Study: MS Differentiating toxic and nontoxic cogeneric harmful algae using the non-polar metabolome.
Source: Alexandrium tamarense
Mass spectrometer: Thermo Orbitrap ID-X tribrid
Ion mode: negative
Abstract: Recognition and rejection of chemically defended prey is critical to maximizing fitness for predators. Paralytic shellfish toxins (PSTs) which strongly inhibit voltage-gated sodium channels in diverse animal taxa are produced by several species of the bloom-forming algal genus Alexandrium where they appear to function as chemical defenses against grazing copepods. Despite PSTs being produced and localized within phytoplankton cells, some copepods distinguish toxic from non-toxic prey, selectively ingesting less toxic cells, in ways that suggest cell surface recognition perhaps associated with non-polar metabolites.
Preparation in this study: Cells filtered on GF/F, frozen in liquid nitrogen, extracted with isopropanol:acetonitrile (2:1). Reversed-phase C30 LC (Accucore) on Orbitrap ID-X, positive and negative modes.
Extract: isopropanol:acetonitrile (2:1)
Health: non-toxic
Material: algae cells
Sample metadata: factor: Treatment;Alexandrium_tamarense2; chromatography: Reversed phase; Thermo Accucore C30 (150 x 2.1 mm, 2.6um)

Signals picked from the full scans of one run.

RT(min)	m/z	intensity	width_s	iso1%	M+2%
3.65	591.535	1.1e5	5	-	-
3.65	1617.141	1.1e5	3	147	54
3.66	679.458	5.6e5	4	48	-
3.66	722.469	4.4e5	3	-	-
3.66	1017.577	3.9e5	4	75	25
3.66	299.099	3.8e5	9	-	-
3.66	999.498	3.5e5	4	73	27
3.66	662.500	3.3e5	3	47	-
3.66	635.562	2.8e5	6	-	-
3.66	822.561	1.3e5	6	-	-
3.66	869.558	1.2e5	4	62	-
3.66	618.473	1.1e5	4	-	-
3.66	523.511	1.0e5	6	-	-
3.67	917.546	4.7e5	4	50	-
3.67	933.567	4.0e5	6	56	29
3.67	849.585	3.9e5	4	51	21
3.67	712.516	3.7e5	3	40	-
3.67	861.546	3.1e5	4	61	-
3.67	919.558	3.0e5	3	53	-
3.67	537.490	2.9e5	5	38	-
3.67	1259.702	2.7e5	4	66	31
3.67	864.546	2.6e5	5	-	-
3.67	643.494	2.4e5	4	50	-
3.67	729.472	2.0e5	7	34	-
3.67	786.530	1.6e5	6	69	-
3.67	423.007	1.3e5	9	-	-
3.67	997.519	1.2e5	3	56	-
3.67	745.517	1.2e5	5	-	-
3.67	993.596	1.1e5	9	-	-
3.67	647.453	1.1e5	8	-	-
3.67	609.437	1.1e5	2	-	-
3.67	815.532	1.1e5	10	-	-
3.67	691.458	1.0e5	3	-	-
3.67	368.999	1.0e5	8	-	-
3.68	897.589	3.6e5	5	62	-
3.68	621.521	1.6e5	8	-	-
3.68	1045.576	1.4e5	4	80	38
3.68	467.422	1.3e5	4	-	-
3.69	1093.303	3.1e5	4	37	-
3.69	293.176	2.7e5	9	-	-
3.69	913.497	2.7e5	3	72	-
3.69	455.422	1.8e5	4	38	-
3.69	231.932	1.6e5	6	-	-
3.69	1361.919	1.4e5	3	112	-
3.69	636.565	1.3e5	9	-	-
3.69	654.477	1.2e5	12	-	-
3.69	910.536	1.2e5	6	77	-
3.69	513.465	1.1e5	6	-	-
3.69	276.992	1.1e5	13	-	-
3.70	770.498	6.4e5	4	49	-
3.70	693.429	6.2e5	4	41	33
3.70	823.569	5.6e5	6	54	-
3.70	847.569	3.5e5	5	64	-
3.70	732.482	2.6e5	6	36	-
3.70	311.296	2.3e5	3	30	-
3.70	817.514	2.2e5	5	62	-
3.70	156.981	1.1e5	6	-	-
3.70	863.601	1.0e5	8	63	-
3.71	879.596	5.3e5	4	48	-
3.71	686.477	4.7e5	4	37	-
3.71	758.498	4.4e5	3	45	-
3.71	746.469	4.0e5	5	-	-
3.71	159.975	2.5e5	5	-	-
3.71	865.514	1.7e5	4	43	-
3.71	720.448	1.6e5	4	61	-
3.71	664.516	1.5e5	5	-	-
3.71	969.756	1.1e5	3	-	-
3.72	686.500	6.1e5	4	44	-
3.72	1013.514	4.9e5	3	67	-
3.72	968.684	2.1e5	7	62	21
3.72	749.515	1.4e5	8	58	-
3.72	790.503	1.3e5	5	-	-
3.72	811.498	1.2e5	6	68	-
3.72	469.030	1.1e5	12	-	-
3.72	616.461	1.1e5	6	-	-
3.73	1239.652	4.4e5	4	66	24
3.73	695.526	3.8e5	4	44	-
3.73	833.554	1.9e5	4	-	-
3.73	821.533	1.8e5	3	-	-
3.73	345.104	1.7e5	9	-	-
3.73	903.640	1.6e5	7	-	-
3.73	902.637	1.5e5	7	-	-
3.73	341.004	1.5e5	8	-	-
3.73	650.500	1.4e5	7	55	-
3.73	750.529	1.3e5	3	-	-
3.73	1233.806	1.2e5	4	70	-
3.73	323.013	1.1e5	14	-	-
3.73	800.478	1.1e5	3	75	-
3.74	715.500	3.5e5	4	47	-
3.74	816.519	1.9e5	5	44	-
3.74	1161.636	1.8e5	4	58	-
3.75	842.579	4.2e5	6	52	-
3.75	1139.621	1.4e5	4	71	-
3.75	1009.611	1.3e5	5	73	-
3.75	802.493	1.1e5	2	-	-
3.76	647.537	2.1e5	4	-	-
3.76	789.516	2.0e5	4	42	-
3.76	794.488	1.8e5	3	-	-
3.76	861.498	1.4e5	3	55	-
3.76	467.411	1.0e5	9	-	-
3.77	688.516	6.0e5	4	47	-
3.77	693.471	4.0e5	5	47	-
3.77	748.498	3.5e5	2	49	-
3.77	1043.561	2.1e5	4	-	-
3.77	769.436	1.5e5	2	-	-
3.77	887.514	1.3e5	4	-	-
3.77	690.471	1.3e5	4	-	-
3.77	507.443	1.1e5	6	-	-
3.77	857.651	1.0e5	7	64	-
3.77	698.468	4.6e5	2	-	-
3.77	776.545	2.8e5	4	60	-
3.77	859.667	2.3e5	3	54	-
3.77	709.526	2.2e5	5	-	-
3.77	649.468	2.1e5	2	-	-
3.77	905.544	1.7e5	4	-	-
3.77	634.505	1.7e5	3	51	-
3.77	906.632	1.6e5	4	73	-
3.77	1027.583	1.5e5	3	-	-
3.77	647.433	1.4e5	2	-	-
3.77	670.482	1.3e5	2	-	-
3.77	875.562	1.2e5	3	-	-
3.77	649.516	1.2e5	3	-	-
3.77	453.432	1.1e5	3	-	-
3.78	655.458	5.4e5	3	43	-
3.78	765.516	2.2e5	4	53	-
3.78	906.547	1.8e5	3	-	-
3.78	607.567	1.7e5	3	38	-
3.79	912.582	6.3e5	11	62	-
3.79	1455.055	2.5e5	3	96	63
3.79	1759.194	1.1e5	2	102	67
3.80	784.561	1.2e5	4	-	-
3.81	1897.246	1.6e5	6	104	78
3.81	785.564	1.3e5	7	-	-
3.83	851.624	1.3e5	6	-	-
3.83	779.499	1.2e5	7	-	-
3.84	834.567	6.4e5	6	50	31
3.84	173.435	1.8e5	11	-	-
3.84	837.652	1.3e5	6	-	-
3.85	716.487	2.0e5	6	-	-
3.85	784.552	1.1e5	7	68	-
3.85	739.516	1.0e5	4	-	-
3.86	1519.088	3.1e5	4	75	53
3.86	784.574	2.1e5	7	63	48
3.86	1544.161	1.9e5	4	116	50
3.86	881.602	1.2e5	5	-	-
3.86	1712.181	1.2e5	7	101	-
3.87	846.529	2.4e5	5	60	-
3.87	849.609	1.1e5	7	-	-
3.88	173.436	1.4e5	4	-	-
3.88	914.589	1.3e5	10	-	-
3.88	784.562	1.6e5	3	-	-
3.88	730.503	1.0e5	5	-	-
3.89	776.517	1.5e5	4	41	-
3.90	972.627	4.0e5	4	53	25
3.90	1365.950	3.5e5	3	108	52
3.90	899.605	2.7e5	3	63	-
3.90	727.516	2.4e5	4	52	-
3.90	788.590	1.2e5	5	-	-
3.90	649.468	1.1e5	4	-	-
3.90	717.473	1.0e5	3	-	-
3.90	720.482	1.0e5	4	-	-
3.91	748.484	5.0e5	3	-	-
3.91	802.561	2.2e5	9	44	-
3.91	585.328	1.9e5	4	-	-
3.91	1543.085	1.8e5	3	90	80
3.91	738.532	1.5e5	3	-	-
3.92	700.477	2.7e5	3	40	-
3.92	1092.568	2.2e5	4	65	-
3.92	1074.593	1.6e5	3	59	-
3.92	811.475	1.5e5	3	-	-
3.92	875.562	1.2e5	4	-	-
3.92	783.527	1.1e5	3	-	-
3.92	1277.941	1.1e5	2	-	-
3.93	1043.561	6.1e5	3	79	17
3.93	671.510	5.6e5	6	34	-
3.93	158.975	3.4e5	4	-	-
3.93	669.450	3.1e5	9	35	-
3.93	772.558	3.1e5	4	48	-
3.93	622.460	2.5e5	4	58	40
3.93	819.451	1.9e5	3	61	-
3.93	736.493	1.7e5	4	55	-
3.93	1013.513	1.4e5	5	-	-
3.93	1417.062	1.4e5	3	-	-
3.93	1331.983	1.2e5	2	-	-
3.93	861.517	1.1e5	3	-	-
3.93	629.445	1.1e5	3	-	-
3.94	746.467	2.6e5	3	49	-
3.94	638.500	2.4e5	4	49	-
3.94	1615.128	1.9e5	4	100	55
3.94	1203.954	1.8e5	3	92	-
3.94	807.519	1.4e5	6	-	-
3.94	469.402	1.1e5	4	-	-
3.95	674.476	2.0e5	4	-	-
3.95	308.998	1.1e5	9	-	-
3.96	1433.002	2.9e5	3	109	54
3.96	871.558	2.9e5	4	58	-
3.96	684.449	1.5e5	4	-	-
3.96	851.508	1.5e5	5	64	-
3.96	1560.027	1.4e5	3	114	57
3.96	1459.017	1.2e5	3	114	52
